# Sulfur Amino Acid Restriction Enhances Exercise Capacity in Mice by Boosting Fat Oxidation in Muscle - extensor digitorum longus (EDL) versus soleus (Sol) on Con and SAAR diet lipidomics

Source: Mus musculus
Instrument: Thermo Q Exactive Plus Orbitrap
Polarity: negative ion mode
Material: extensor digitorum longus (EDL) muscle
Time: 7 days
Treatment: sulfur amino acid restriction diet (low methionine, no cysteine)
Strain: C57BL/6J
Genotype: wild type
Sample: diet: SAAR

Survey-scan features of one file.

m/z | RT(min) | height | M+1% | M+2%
830.534 | 12.48 | 6.3e5 | 48 | -
806.533 | 12.48 | 4.9e5 | 46 | -
844.533 | 12.48 | 4.9e5 | 47 | -
655.422 | 12.48 | 4.2e5 | 43 | -
930.585 | 12.48 | 3.6e5 | 72 | -
997.581 | 12.48 | 3.1e5 | 61 | 43
353.285 | 12.48 | 2.7e5 | 28 | -
738.486 | 12.48 | 2.7e5 | 59 | 42
709.433 | 12.48 | 2.4e5 | 53 | -
961.605 | 12.48 | 1.5e5 | 65 | -
365.342 | 12.53 | 6.6e5 | 25 | -
635.562 | 12.53 | 3.2e5 | - | -
575.235 | 12.53 | 2.8e5 | 49 | -
745.610 | 12.53 | 2.1e5 | - | -
430.332 | 12.53 | 1.9e5 | - | -
549.379 | 12.53 | 1.3e5 | - | -
551.504 | 12.55 | 4.3e5 | 36 | -
414.302 | 12.55 | 1.7e5 | - | -
337.236 | 12.55 | 1.6e5 | - | -
283.110 | 12.55 | 1.5e5 | - | -
355.322 | 12.55 | 1.4e5 | - | -
397.312 | 12.55 | 1.4e5 | - | -
434.309 | 12.57 | 9.0e5 | 28 | -
724.621 | 12.57 | 3.6e5 | 34 | -
697.603 | 12.57 | 2.2e5 | - | -
821.606 | 12.57 | 1.7e5 | 77 | -
765.503 | 12.57 | 1.4e5 | - | -
459.188 | 12.57 | 1.4e5 | - | -
364.322 | 12.57 | 1.3e5 | - | -
371.295 | 12.57 | 1.2e5 | - | -
932.596 | 12.57 | 1.1e5 | - | -
379.283 | 12.60 | 4.6e5 | 18 | -
354.346 | 12.60 | 2.8e5 | - | -
841.625 | 12.60 | 2.5e5 | - | -
375.290 | 12.60 | 2.3e5 | - | -
591.535 | 12.60 | 1.8e5 | 39 | -
312.291 | 12.60 | 1.3e5 | - | -
997.891 | 12.60 | 1.3e5 | - | -
668.548 | 12.60 | 1.3e5 | - | -
412.351 | 12.60 | 1.3e5 | - | -
